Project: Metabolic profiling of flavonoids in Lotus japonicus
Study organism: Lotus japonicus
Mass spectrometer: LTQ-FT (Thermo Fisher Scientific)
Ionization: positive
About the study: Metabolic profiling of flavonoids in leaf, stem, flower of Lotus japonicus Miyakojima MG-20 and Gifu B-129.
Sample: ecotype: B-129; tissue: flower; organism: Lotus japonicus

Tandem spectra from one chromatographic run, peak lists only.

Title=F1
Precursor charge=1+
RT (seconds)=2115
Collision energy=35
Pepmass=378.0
m/z|Height
309.9|100.00
309.1|22.23
310.9|13.59
308.0|4.33

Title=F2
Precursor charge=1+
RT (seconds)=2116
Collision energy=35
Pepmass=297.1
m/z|Height
147.1|100.00
279.1|19.79
250.1|4.33
165.1|3.82

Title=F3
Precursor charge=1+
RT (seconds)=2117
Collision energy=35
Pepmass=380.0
m/z|Height
312.0|100.00
311.0|44.36
310.0|17.77
313.0|12.22

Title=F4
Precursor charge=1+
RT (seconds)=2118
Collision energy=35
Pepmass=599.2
m/z|Height
563.1|100.00
580.9|81.79
461.1|21.17
527.0|11.69
479.0|9.30
545.1|8.87
515.0|4.86
564.0|4.75
485.0|4.53
582.1|4.16

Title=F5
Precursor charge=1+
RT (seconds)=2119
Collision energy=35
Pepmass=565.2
m/z|Height
433.0|100.00
287.1|10.29
434.1|9.36
419.1|5.43
546.0|3.01
547.0|2.26

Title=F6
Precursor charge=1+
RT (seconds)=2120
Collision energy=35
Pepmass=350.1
m/z|Height
332.0|100.00
231.0|37.23
127.0|18.51
249.0|13.43
102.2|8.78
104.9|7.00
333.0|6.69
258.0|4.95
303.1|3.87
313.4|2.97
145.0|2.78
328.9|2.56
187.1|2.40
213.1|2.29
314.0|2.02
330.4|2.01

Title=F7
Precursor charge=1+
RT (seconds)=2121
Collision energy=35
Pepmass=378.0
m/z|Height
310.0|100.00
309.2|21.86
311.0|13.00
308.0|5.80

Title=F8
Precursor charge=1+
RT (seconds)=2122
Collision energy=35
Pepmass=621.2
m/z|Height
603.1|100.00
604.1|26.86
585.2|21.86
501.1|12.40
586.3|7.18
531.2|6.69
513.1|4.84
483.1|3.53
502.2|2.80
567.2|2.52

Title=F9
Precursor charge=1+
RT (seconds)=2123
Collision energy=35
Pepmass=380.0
m/z|Height
311.9|100.00
310.9|45.02
309.9|14.43
312.9|11.30

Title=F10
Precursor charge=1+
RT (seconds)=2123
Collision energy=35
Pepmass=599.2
m/z|Height
563.0|100.00
581.0|81.45
461.0|20.26
527.0|10.64
479.0|9.62
545.0|8.36
582.0|5.40
564.1|5.37
515.0|4.26
485.1|4.19
419.1|2.32

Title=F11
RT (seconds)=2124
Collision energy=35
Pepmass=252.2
m/z|Height
207.1|100.00
231.1|16.72
208.1|9.07
211.0|7.27
175.1|6.69
233.0|4.25
235.2|4.11
114.9|3.94
174.2|3.90
195.1|3.84
173.1|3.31
234.2|3.25
117.0|2.67
176.2|2.11

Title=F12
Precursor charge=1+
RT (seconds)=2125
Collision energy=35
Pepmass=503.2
m/z|Height
323.1|100.00
311.1|44.87
340.9|27.98
485.1|16.50
161.2|7.64
291.2|6.16
175.2|4.89
217.1|3.24
187.1|2.75
179.1|2.31
279.1|2.27
486.3|2.08

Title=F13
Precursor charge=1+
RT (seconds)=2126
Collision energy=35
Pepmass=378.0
m/z|Height
309.9|100.00
309.1|17.66
310.9|12.49
308.0|4.36

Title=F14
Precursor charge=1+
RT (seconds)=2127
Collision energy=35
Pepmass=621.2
m/z|Height
603.2|100.00
604.2|27.08
585.2|16.76
501.1|10.83
531.2|6.12
586.3|6.03
513.2|4.02
483.2|3.06
502.3|2.94
567.2|2.53

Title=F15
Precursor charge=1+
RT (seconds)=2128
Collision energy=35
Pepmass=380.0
m/z|Height
311.9|100.00
311.0|41.06
310.0|28.25
312.9|11.96
335.1|4.63

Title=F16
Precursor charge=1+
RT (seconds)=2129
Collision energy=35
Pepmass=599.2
m/z|Height
563.1|100.00
581.0|83.50
461.1|18.57
479.0|10.99
527.1|10.69
545.0|8.36
564.1|5.73
582.1|4.59
485.1|4.45
515.1|4.10

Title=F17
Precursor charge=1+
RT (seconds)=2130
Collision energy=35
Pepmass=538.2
m/z|Height
502.9|100.00
341.0|34.35
358.9|23.78
311.1|23.43
323.1|17.21
504.0|11.48
342.1|4.21
329.2|3.88
324.2|3.05
312.3|2.95
279.2|2.40
521.1|2.06
359.9|2.03

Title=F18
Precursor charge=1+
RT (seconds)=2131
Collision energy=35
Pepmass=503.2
m/z|Height
323.1|100.00
311.1|52.98
341.0|27.39
161.2|5.87
291.2|4.87
485.1|4.85
175.1|4.48
324.2|4.32
217.1|3.10
279.2|2.73
187.1|2.58
179.1|2.04
340.4|2.02

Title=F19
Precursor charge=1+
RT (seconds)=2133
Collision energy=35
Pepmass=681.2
m/z|Height
432.9|100.00
287.1|95.36
535.0|17.18
288.1|16.35
433.9|15.39
536.0|3.92
517.0|3.84
329.2|3.51
663.2|2.23

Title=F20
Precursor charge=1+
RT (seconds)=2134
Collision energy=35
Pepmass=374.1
m/z|Height
338.9|100.00
320.9|56.05
127.0|21.11
231.0|18.71
339.9|18.29
249.0|14.90
217.0|14.49
303.0|12.24
338.3|10.31
266.1|9.57
199.1|8.62
322.0|8.24
248.2|7.73
195.0|7.28
234.9|6.54
327.2|6.51
230.3|5.96
189.1|5.67
171.1|4.65
175.2|3.40
328.4|2.92
144.9|2.71
157.2|2.34
232.0|2.21
217.9|2.03

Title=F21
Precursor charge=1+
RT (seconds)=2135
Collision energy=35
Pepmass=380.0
m/z|Height
312.0|100.00
335.1|47.39
311.0|44.92
310.0|16.53
313.0|12.02
336.1|5.90
293.2|2.87
360.0|2.58

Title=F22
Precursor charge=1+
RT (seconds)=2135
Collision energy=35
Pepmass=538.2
m/z|Height
502.9|100.00
341.0|36.94
358.9|24.55
311.1|23.77
323.2|20.79
504.0|10.70
329.1|5.00
465.2|3.41
342.1|3.23
394.9|3.07
312.1|2.78
193.1|2.46
324.2|2.35
519.2|2.20

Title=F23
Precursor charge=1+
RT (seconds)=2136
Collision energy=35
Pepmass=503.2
m/z|Height
323.1|100.00
311.1|51.42
341.0|29.00
161.1|7.28
291.2|6.83
175.2|4.14
217.1|3.09
324.2|2.82
485.3|2.81
187.1|2.49
279.2|2.36

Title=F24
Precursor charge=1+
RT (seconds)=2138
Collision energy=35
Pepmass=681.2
m/z|Height
287.1|100.00
433.0|94.82
535.0|20.73
434.0|18.48
288.1|15.15
536.0|5.20
517.2|3.38
561.3|2.38
562.1|2.25

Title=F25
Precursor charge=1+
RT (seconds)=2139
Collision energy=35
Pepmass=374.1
m/z|Height
338.8|100.00
320.7|42.72
127.1|23.47
230.9|16.78
217.0|16.59
249.0|15.19
303.1|11.55
339.9|11.25
321.9|9.20
194.8|8.67
234.8|8.22
199.1|7.44
189.0|6.26
266.0|5.55
248.2|5.27
175.0|4.93
171.3|4.76
327.1|3.02
218.0|2.64
250.1|2.28
145.0|2.27
128.1|2.19
212.9|2.10

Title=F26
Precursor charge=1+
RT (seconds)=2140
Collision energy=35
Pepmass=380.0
m/z|Height
311.9|100.00
335.1|52.88
310.9|49.32
309.9|14.98
312.9|12.02
336.2|8.30
293.2|3.42
271.1|3.28

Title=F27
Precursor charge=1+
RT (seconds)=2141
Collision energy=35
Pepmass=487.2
m/z|Height
325.2|100.00
259.1|21.41
326.2|13.81
469.2|10.41
251.2|9.08
307.3|7.53
252.2|6.57
203.0|5.58
260.3|3.99
445.1|3.76
468.0|2.80
329.4|2.59
400.1|2.41

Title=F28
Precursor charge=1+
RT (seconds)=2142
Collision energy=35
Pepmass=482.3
m/z|Height
319.1|100.00
440.0|68.46
429.2|52.00
447.0|47.36
441.9|35.16
285.2|33.42
320.1|15.84
441.0|15.36
464.8|10.47
457.6|9.11
462.9|6.07
464.1|4.07
321.2|3.59
459.6|3.45
411.1|2.82
458.6|2.54

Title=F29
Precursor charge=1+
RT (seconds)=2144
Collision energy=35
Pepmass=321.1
m/z|Height
303.0|100.00
275.1|72.90
285.1|65.62
286.2|12.12
304.1|11.88
276.1|10.64
188.1|7.46
205.1|6.56
130.2|3.93
187.1|2.53
257.1|2.38
204.0|2.03

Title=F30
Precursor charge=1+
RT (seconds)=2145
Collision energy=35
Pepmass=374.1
m/z|Height
338.8|100.00
320.8|44.92
127.1|20.31
217.0|16.15
231.1|14.04
249.0|13.62
327.1|11.15
303.0|9.36
234.9|8.44
194.9|7.51
340.0|7.49
265.9|7.40
248.1|7.09
163.2|7.01
356.2|6.77
199.0|6.49
322.0|5.82
328.2|5.40
230.5|4.77
171.1|4.41
167.0|3.63
145.0|3.60
355.0|3.49
357.0|3.27
211.1|3.23
175.0|2.71
200.0|2.65
157.2|2.60
333.2|2.57
329.2|2.23
189.2|2.19
218.1|2.14
128.1|2.10

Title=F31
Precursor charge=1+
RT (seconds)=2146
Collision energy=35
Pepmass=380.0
m/z|Height
312.0|100.00
311.0|45.65
310.0|18.20
335.1|14.48
313.0|12.90
336.1|3.32

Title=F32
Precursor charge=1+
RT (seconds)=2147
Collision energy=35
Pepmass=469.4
m/z|Height
307.0|100.00
235.2|61.62
450.9|44.87
422.9|25.83
321.2|22.16
388.0|21.09
452.5|17.05
451.8|15.71
306.1|15.55
449.2|15.21
427.2|15.15
425.2|14.97
458.9|14.97
308.1|12.48
426.4|12.13
322.3|12.05
355.2|12.03
450.0|11.30
382.8|11.09
348.6|11.02
424.1|10.73
439.2|10.58
289.1|10.53
340.1|10.24
391.0|9.78
387.1|9.41
371.1|9.30
147.2|9.27
411.0|9.18
309.1|9.16
416.2|8.87
305.1|8.87
389.1|8.23
397.1|8.20
369.0|8.18
459.7|8.14

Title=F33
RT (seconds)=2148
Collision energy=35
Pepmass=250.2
m/z|Height
173.0|100.00
114.9|33.11
117.0|11.20
174.0|10.41
175.0|9.23
101.1|5.30
230.9|5.03
116.1|3.51

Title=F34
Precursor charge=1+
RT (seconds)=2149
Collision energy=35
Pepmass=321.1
m/z|Height
303.0|100.00
285.1|62.94
275.1|62.74
304.1|15.26
276.2|10.94
286.1|9.84
205.1|8.79
188.2|5.50
130.1|3.73
257.0|2.79

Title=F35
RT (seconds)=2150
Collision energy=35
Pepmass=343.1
m/z|Height
227.1|100.00
327.2|26.98
269.1|20.69
181.0|15.98
228.2|11.99
210.1|8.58
182.1|5.28
274.0|4.84
157.1|4.74
297.1|3.96
270.1|2.97
325.2|2.68

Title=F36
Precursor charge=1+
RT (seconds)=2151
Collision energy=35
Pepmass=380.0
m/z|Height
311.9|100.00
310.9|38.92
309.9|18.95
312.9|12.50

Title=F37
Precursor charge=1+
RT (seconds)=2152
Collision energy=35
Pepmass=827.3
m/z|Height
287.1|100.00
432.9|97.61
649.3|6.85
681.0|4.20
594.9|2.52
809.2|2.38
663.1|2.14
808.1|2.04

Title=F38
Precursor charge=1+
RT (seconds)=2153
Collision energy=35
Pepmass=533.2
m/z|Height
353.2|100.00
341.1|51.66
370.9|50.63
387.1|44.31
167.1|15.28
369.1|9.99
294.2|7.79
321.2|5.72
354.1|5.36
191.2|4.33
516.2|4.24
284.1|3.93
199.2|3.88
217.1|3.61
209.2|3.52
187.2|3.28
515.1|3.23
372.1|2.42
342.2|2.08

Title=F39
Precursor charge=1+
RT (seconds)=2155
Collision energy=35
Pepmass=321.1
m/z|Height
303.0|100.00
275.1|68.99
285.0|64.50
304.1|14.62
276.1|11.29
286.1|10.08
188.2|8.78
205.0|7.78
257.2|3.49
130.1|3.21

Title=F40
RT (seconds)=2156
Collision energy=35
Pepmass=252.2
m/z|Height
234.0|100.00
206.0|88.23
207.1|50.24
235.0|16.15
211.0|4.69
208.2|4.15
175.1|2.52
174.0|2.17
